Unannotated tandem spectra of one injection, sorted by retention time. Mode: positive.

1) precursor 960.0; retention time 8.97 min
159.0:8
227.0:12
242.9:6
243.9:6
319.2:6
319.2:6
324.8:7
418.2:6
454.2:6
538.0:5
708.9:6
761.0:6
789.2:5
890.7:6
891.0:7
912.8:4
916.1:6
960.0:100

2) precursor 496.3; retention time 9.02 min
159.0:14
188.1:7
227.0:38
242.3:8
262.1:8
293.0:8
294.9:9
359.2:6
362.9:29
379.2:7
381.8:6
417.8:7
437.2:7
441.8:7
489.2:8
494.5:8
494.6:100
494.8:7
496.3:58
496.5:6
496.6:10
496.7:6

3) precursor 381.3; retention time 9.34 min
81.8:3
106.1:3
109.1:9
119.1:3
127.1:3
159.0:3
163.1:4
223.2:3
240.2:3
243.9:4
264.1:3
264.9:3
275.3:3
286.3:3
293.9:3
305.0:3
322.9:4
331.2:3
333.3:3
342.3:3
381.3:100
381.4:4

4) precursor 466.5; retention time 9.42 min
140.1:5
188.5:5
192.9:4
212.2:5
242.3:4
256.3:4
341.2:5
353.8:6
390.7:4
410.9:4
428.1:4
443.0:4
454.1:5
466.3:4
466.5:100
466.7:3

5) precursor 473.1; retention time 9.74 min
116.1:9
128.1:5
172.1:25
174.1:5
290.0:6
296.0:7
336.9:6
451.0:5
469.5:5
471.1:100
471.2:5
471.3:11
473.1:57
473.3:10

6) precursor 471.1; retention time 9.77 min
50.7:2
116.1:5
127.4:2
128.1:3
172.1:17
198.0:2
269.0:2
269.0:3
286.0:4
288.0:3
359.1:2
373.2:2
459.2:2
467.5:4
468.3:2
468.5:7
469.5:2
471.0:3
471.1:100
471.3:9
471.4:3
471.5:2

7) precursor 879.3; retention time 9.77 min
113.1:10
159.0:7
172.1:11
173.1:7
174.9:8
226.9:8
252.9:9
268.0:10
286.0:8
306.9:12
319.2:7
471.1:100
472.1:33
472.3:8
473.1:92
474.1:35
475.1:17
493.6:8
522.6:12
686.4:8
818.9:7
844.8:8

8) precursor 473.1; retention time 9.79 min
116.1:8
172.1:28
286.0:10
471.1:100
473.1:61

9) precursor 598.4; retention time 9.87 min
227.0:10
327.2:5
346.8:4
367.3:4
380.3:5
430.9:4
430.9:4
462.8:4
465.2:4
469.3:5
505.2:4
527.7:4
551.1:4
574.9:5
587.4:7
594.8:5
595.4:6
596.4:7
598.1:4
598.4:100
598.6:5
598.6:5

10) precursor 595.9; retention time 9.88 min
159.0:65
227.0:97
278.2:57
353.3:63
362.9:100
399.2:59
456.8:41
463.3:75
562.4:70
587.4:75
587.9:67
593.3:62
593.5:67

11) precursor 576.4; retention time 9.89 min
159.0:6
166.1:6
221.1:7
288.9:6
306.9:10
373.1:6
402.8:6
437.2:6
439.3:8
440.2:6
442.9:13
483.3:7
535.4:6
556.5:6
565.4:6
565.9:7
567.4:6
573.4:15
573.9:9
574.4:10
574.5:9
576.4:100

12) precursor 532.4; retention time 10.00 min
163.3:3
178.6:3
210.1:4
227.0:5
232.1:3
236.0:3
248.0:3
254.1:4
329.2:4
362.9:3
395.2:5
416.8:3
460.8:3
465.1:3
465.2:8
494.8:3
521.4:6
529.9:6
530.4:5
530.5:3
532.1:4
532.4:100

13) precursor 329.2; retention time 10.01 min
135.1:8
150.1:8
159.0:11
196.1:8
236.3:7
247.9:8
249.3:10
262.9:7
263.1:8
268.3:7
270.6:8
285.3:10
286.3:9
286.3:7
287.2:10
299.9:7
301.1:7
303.3:7
327.3:8
329.2:6
329.2:100

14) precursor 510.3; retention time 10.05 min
144.0:3
243.9:3
251.7:3
254.3:3
306.9:6
321.2:3
373.2:7
373.7:3
410.5:4
441.4:3
445.3:3
471.8:4
489.8:4
499.4:5
499.8:5
500.4:6
508.3:3
508.4:4
508.6:28
508.8:3
510.3:100
510.6:5

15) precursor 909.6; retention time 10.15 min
159.0:8
174.9:6
179.1:7
227.0:37
362.9:18
367.9:8
430.9:12
447.9:7
477.1:6
498.9:9
634.9:8
702.9:8
703.9:8
717.8:8
769.7:6
770.9:13
771.9:9
827.8:6
838.8:9
859.7:7
880.8:7
909.6:100

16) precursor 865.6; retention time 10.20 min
133.0:6
150.3:5
227.0:9
242.9:7
252.9:9
256.2:7
320.9:6
362.9:5
379.9:7
392.9:6
456.8:7
489.0:7
524.8:10
566.9:9
592.8:10
668.0:5
729.8:6
754.5:6
761.2:8
802.7:6
863.5:6
865.6:100

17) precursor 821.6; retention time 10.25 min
181.1:10
226.9:19
266.9:9
320.9:9
352.9:11
369.2:10
381.3:10
413.3:12
455.3:9
495.3:8
496.3:9
498.9:17
515.9:15
537.8:9
570.8:8
583.8:9
619.4:10
694.0:8
701.4:9
751.5:9
821.6:100
821.7:17

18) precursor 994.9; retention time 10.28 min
226.9:10
259.1:6
273.2:5
362.9:6
379.9:5
386.9:5
391.2:5
410.8:6
482.8:4
519.4:7
521.4:5
522.4:5
522.6:100
523.6:33
524.6:4
524.6:10
525.6:5
526.0:4
548.5:4
585.1:5
942.2:5
994.9:11

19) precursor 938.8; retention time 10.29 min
227.0:12
246.2:6
362.9:10
369.2:7
381.2:6
413.3:6
430.9:7
465.5:6
466.5:100
466.9:7
467.5:49
468.7:6
470.4:6
471.1:7
497.2:6
559.3:6
634.8:7
659.0:7
702.8:9
770.9:7
808.7:7
860.3:7

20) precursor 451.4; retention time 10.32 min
167.7:2
226.9:3
264.1:2
283.1:2
285.3:3
296.9:2
314.9:2
320.6:2
349.3:2
364.2:3
381.3:3
383.1:2
383.2:2
392.1:3
411.5:2
425.6:2
435.0:3
449.2:3
449.2:3
449.3:2
449.3:3
451.4:100

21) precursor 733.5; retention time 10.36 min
159.0:9
226.9:13
256.9:7
257.1:8
263.2:7
317.2:7
379.9:7
385.9:9
391.0:7
407.8:8
430.9:8
431.9:13
465.2:10
514.8:7
522.8:7
556.8:7
575.6:7
651.1:8
669.3:8
729.6:7
730.8:7
733.5:100

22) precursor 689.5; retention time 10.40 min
184.9:6
210.6:5
226.9:5
282.8:7
287.8:6
295.2:6
362.9:22
388.8:5
410.2:6
420.9:9
466.5:6
552.7:6
556.9:6
566.9:8
570.7:5
609.0:6
620.0:6
653.5:7
666.7:6
686.4:12
687.4:6
689.5:100

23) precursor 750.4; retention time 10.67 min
159.0:21
227.0:24
252.9:20
280.9:22
288.9:20
306.9:21
320.9:19
388.9:21
401.3:32
438.8:22
456.9:21
494.6:21
497.3:22
512.3:22
523.6:19
624.7:20
693.3:30
702.7:21
709.4:100
710.4:40
711.4:94
712.4:28

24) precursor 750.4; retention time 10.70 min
149.0:44
159.0:36
227.0:96
297.8:29
401.3:33
405.9:31
480.2:31
522.6:64
524.8:34
574.7:40
599.7:29
612.0:29
647.8:31
681.8:42
694.4:33
705.7:29
709.4:100
710.4:89
711.4:67
712.4:41
729.0:33
750.5:40

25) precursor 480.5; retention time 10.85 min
184.9:5
226.3:4
242.0:3
258.3:3
401.8:4
441.3:3
465.4:4
477.5:4
478.3:4
480.5:100

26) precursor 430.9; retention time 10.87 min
158.0:5
159.0:19
160.0:4
217.1:6
227.0:100
228.0:14
266.2:5
294.9:6
318.9:4
362.9:6
362.9:7
429.3:4
431.2:6
431.2:4
431.3:6

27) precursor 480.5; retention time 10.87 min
139.4:5
171.0:4
188.6:4
226.2:4
227.0:4
234.0:4
242.2:6
242.3:4
280.0:4
411.2:5
441.3:4
469.2:5
477.1:4
478.2:4
478.5:10
478.6:4
480.4:4
480.4:4
480.5:100
480.8:5

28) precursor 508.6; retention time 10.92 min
133.1:9
227.0:18
254.3:7
265.2:8
272.8:10
285.3:8
303.8:8
306.9:12
353.6:8
369.8:7
374.9:8
417.5:9
430.9:7
439.1:8
453.8:8
483.9:9
487.8:7
493.5:8
506.5:9
506.6:13
508.4:8
508.6:100

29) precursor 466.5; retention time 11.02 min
173.0:3
184.9:3
186.2:4
214.2:3
226.9:3
242.3:4
270.3:5
271.3:3
273.3:3
314.1:3
320.9:4
352.8:3
362.9:3
375.8:3
404.0:3
404.2:3
457.0:3
460.2:3
464.4:3
464.5:3
466.5:100
466.8:3

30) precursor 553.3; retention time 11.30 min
217.0:7
227.0:8
283.8:7
298.4:7
350.0:6
352.9:8
414.4:6
441.2:9
455.5:6
492.5:7
494.6:6
497.3:100
498.3:25
499.3:15
507.8:6
550.3:7
550.6:12
551.5:6
551.6:8
553.4:6
553.6:8
553.7:6

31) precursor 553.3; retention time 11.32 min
385.2:7
441.2:11
442.2:8
497.3:100
498.3:36
499.3:5
500.3:5
550.6:4

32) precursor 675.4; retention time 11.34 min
146.1:8
159.0:6
164.0:6
187.1:6
200.9:7
202.1:6
226.9:6
235.1:6
325.0:6
337.5:7
339.3:6
416.9:6
441.3:7
472.9:6
498.9:6
602.6:7
605.5:6
626.5:7
627.5:7
672.4:8
675.4:100
675.6:8

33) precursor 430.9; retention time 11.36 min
63.7:4
159.0:10
184.9:5
227.0:100
228.0:9
320.9:4
362.9:6
427.3:4
428.3:4

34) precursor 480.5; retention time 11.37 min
159.0:7
203.0:5
242.3:4
242.9:4
254.3:4
256.3:3
284.3:4
335.8:4
346.9:5
413.3:4
414.3:4
416.4:4
435.1:5
442.1:5
442.3:4
480.4:4
480.5:100

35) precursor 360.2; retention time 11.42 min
52.8:6
87.9:9
119.2:10
159.0:37
166.1:14
205.1:9
225.7:7
227.0:100
291.2:6
319.0:6
358.2:7
360.2:45
360.3:5

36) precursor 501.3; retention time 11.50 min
159.0:16
184.9:7
208.0:6
215.1:7
226.9:7
227.0:100
228.0:6
229.0:7
252.9:7
295.1:7
320.9:6
362.9:18
365.1:6
369.0:6
402.4:7
412.9:7
430.8:7
430.9:9
498.8:7
499.3:6
499.3:8
501.3:7

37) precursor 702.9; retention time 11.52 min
99.6:8
119.5:11
159.0:49
227.0:94
228.0:9
229.0:10
263.1:9
346.2:10
362.9:50
430.9:10
430.9:100
432.9:11
480.6:9
498.9:10
499.0:13
521.3:9
566.9:19
584.4:12
663.5:9
699.7:10
700.8:12
702.9:13

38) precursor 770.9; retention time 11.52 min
72.1:9
159.0:32
206.1:9
227.0:100
229.0:10
294.9:12
311.9:9
337.2:10
351.1:9
362.9:56
430.9:45
432.9:12
498.9:66
566.9:22
617.5:11
634.9:33
635.9:9
637.5:9
702.9:11
703.9:9
758.8:9
766.5:9

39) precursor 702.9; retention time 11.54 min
159.0:68
183.4:11
227.0:89
227.0:10
227.1:11
227.9:14
306.1:11
331.2:9
362.9:34
409.4:11
419.3:10
430.9:100
434.1:9
446.2:10
463.1:10
486.4:9
498.9:34
499.9:11
537.0:11
566.9:32
578.2:9
700.5:11

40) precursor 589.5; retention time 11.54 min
149.1:8
169.0:8
179.1:8
227.0:10
240.3:8
253.9:8
261.2:12
279.2:8
298.9:8
321.2:18
336.3:7
367.3:8
387.7:8
389.2:8
455.0:11
455.9:9
555.3:10
572.4:13
587.4:28
587.5:13
589.4:25
589.5:100

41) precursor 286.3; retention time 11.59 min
46.6:5
160.4:5
201.2:5
205.3:4
216.9:5
224.7:5
233.9:4
244.9:5
261.9:6
265.0:5
267.1:4
268.3:6
268.3:4
283.3:5
284.2:6
284.3:9
284.3:4
286.3:4
286.3:100

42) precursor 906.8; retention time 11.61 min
159.0:23
181.2:9
227.0:100
227.0:9
294.9:15
362.9:37
430.9:13
456.8:8
498.9:30
535.3:9
565.2:10
566.9:17
575.3:9
606.3:11
634.9:28
702.9:30
770.8:32
771.8:12
873.4:9
902.6:22
903.6:52
904.6:48

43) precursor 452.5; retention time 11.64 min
140.1:6
171.1:6
179.0:6
227.0:6
242.3:6
251.0:8
253.9:6
259.0:6
261.0:7
307.2:6
352.8:7
397.2:6
408.1:6
413.3:6
449.3:6
449.4:6
450.2:12
452.4:6
452.5:100

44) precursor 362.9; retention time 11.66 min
91.0:5
108.1:6
131.1:5
148.3:5
159.0:54
177.0:6
184.9:4
216.4:5
226.8:5
227.0:100
265.2:5
275.2:4
293.0:5
294.9:5
319.3:4
320.9:5
360.2:13
361.2:13
362.7:5
363.2:5
363.2:15
363.2:14

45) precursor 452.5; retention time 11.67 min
189.0:5
216.9:10
226.9:5
229.9:7
259.0:6
261.0:6
262.0:5
319.0:5
319.0:5
370.8:4
381.3:10
383.2:5
384.2:5
387.3:7
409.3:5
447.1:5
449.3:6
450.2:5
450.2:11
450.5:6
452.4:6
452.5:100

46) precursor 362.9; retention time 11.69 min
97.8:4
159.0:65
161.0:5
206.3:5
211.3:4
227.0:100
228.9:4
250.9:4
274.8:4
360.2:15
361.1:6
361.2:6
363.2:4
363.2:11

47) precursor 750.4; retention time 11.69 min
226.9:7
693.3:5
694.3:6
709.4:100
710.4:33
711.4:49
712.4:13
713.4:7
746.8:5
747.5:5

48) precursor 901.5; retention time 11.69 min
227.0:88
261.2:10
294.1:11
362.9:15
430.9:23
460.2:14
498.9:11
515.2:15
519.2:22
547.3:13
567.5:14
575.3:24
608.3:13
625.3:11
634.9:13
661.3:26
662.3:13
702.9:10
770.8:22
851.5:11
887.6:10
901.5:100

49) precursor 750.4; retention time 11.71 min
709.4:100
710.4:45
711.4:52
712.4:17
713.4:5

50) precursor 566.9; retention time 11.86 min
100.3:6
159.0:24
177.0:7
205.1:7
227.0:95
294.9:29
321.3:7
362.9:100
363.9:15
390.3:6
428.2:7
430.9:68
431.9:9
438.4:6
465.5:7
466.5:7
498.9:9
520.6:8
530.5:9
564.5:6
564.6:17
566.6:11

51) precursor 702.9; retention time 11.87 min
66.9:8
146.1:10
148.1:15
159.0:44
205.2:11
227.0:100
289.1:13
345.2:27
361.1:12
362.9:36
401.2:13
417.2:10
430.9:73
431.9:13
485.3:10
498.9:22
502.9:9
567.9:10
634.9:11
665.9:8
672.5:11
702.9:11

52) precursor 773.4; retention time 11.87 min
147.1:21
159.0:28
159.0:11
227.0:80
336.9:10
345.2:17
359.0:11
360.9:35
362.9:20
404.9:11
417.0:32
430.9:19
473.1:32
474.1:14
498.9:54
499.9:14
549.1:12
566.9:40
567.9:11
634.9:29
702.9:28
773.4:100

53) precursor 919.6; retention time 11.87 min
159.0:50
176.0:33
206.9:33
226.9:100
301.2:35
349.2:41
365.9:37
430.9:35
453.3:32
498.9:53
503.2:33
591.3:40
608.3:32
651.9:38
678.0:37
707.5:32
715.8:30
790.0:47
917.5:47
917.6:43
919.2:33
919.6:99

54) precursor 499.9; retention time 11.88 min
68.4:6
159.0:16
160.0:5
182.9:8
184.9:12
201.2:6
227.0:100
228.0:5
252.9:7
294.9:5
320.9:9
327.6:7
362.9:15
364.9:8
430.9:15
495.6:7
496.6:38
496.8:5
497.3:9
497.4:8
497.6:21

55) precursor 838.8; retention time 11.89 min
118.1:8
119.9:7
133.0:8
147.1:7
159.0:10
227.0:100
229.0:10
260.9:7
292.2:8
294.9:9
362.9:20
421.0:7
430.9:35
432.9:7
498.9:13
566.9:20
567.8:7
567.9:11
634.9:22
702.9:16
770.8:9
800.2:7

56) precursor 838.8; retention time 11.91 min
146.1:6
159.0:13
227.0:100
227.0:11
228.0:14
273.1:7
362.9:32
381.3:7
430.9:42
431.9:6
480.5:7
498.9:15
566.9:52
567.9:7
568.9:7
584.2:7
634.9:27
702.9:45
705.7:6
770.9:10
772.8:10
838.8:9

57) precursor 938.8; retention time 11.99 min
159.0:16
227.0:100
243.9:9
294.9:16
362.9:42
430.9:25
498.9:30
503.2:14
566.9:17
609.3:10
634.9:24
693.9:10
702.9:16
734.5:9
735.8:9
770.9:16
790.5:9
906.8:15
934.6:12
935.6:12
935.6:22
936.6:20

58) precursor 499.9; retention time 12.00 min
91.0:9
159.0:24
162.9:6
182.9:7
184.9:5
227.0:100
229.0:5
230.9:7
252.9:6
294.9:7
339.0:6
362.9:35
430.9:10
484.5:6
495.5:7
496.6:42
496.7:7
496.8:7
497.3:7
497.6:24

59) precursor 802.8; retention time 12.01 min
65.7:11
123.1:8
123.1:9
133.4:9
159.0:30
180.1:8
227.0:100
228.0:8
230.9:8
311.3:8
332.8:8
362.9:14
369.3:8
379.9:10
398.9:9
430.9:19
431.9:8
432.3:12
498.9:27
598.9:8
634.9:16
734.8:8

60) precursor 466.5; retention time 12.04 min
91.0:1
159.0:1
172.1:1
183.1:1
195.1:1
226.9:3
242.3:1
243.3:1
243.9:2
254.3:1
301.2:1
328.9:1
414.0:1
417.3:1
432.4:1
439.8:1
464.3:1
464.6:1
464.8:1
466.3:1
466.5:100
466.8:1

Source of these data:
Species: Cyanobacteria
MS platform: maXis
Preparation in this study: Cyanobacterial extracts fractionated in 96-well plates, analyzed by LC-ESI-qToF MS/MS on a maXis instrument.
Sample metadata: method: LC-ESI-qToF MS/MS, maXis
Project: Cyanobacteria
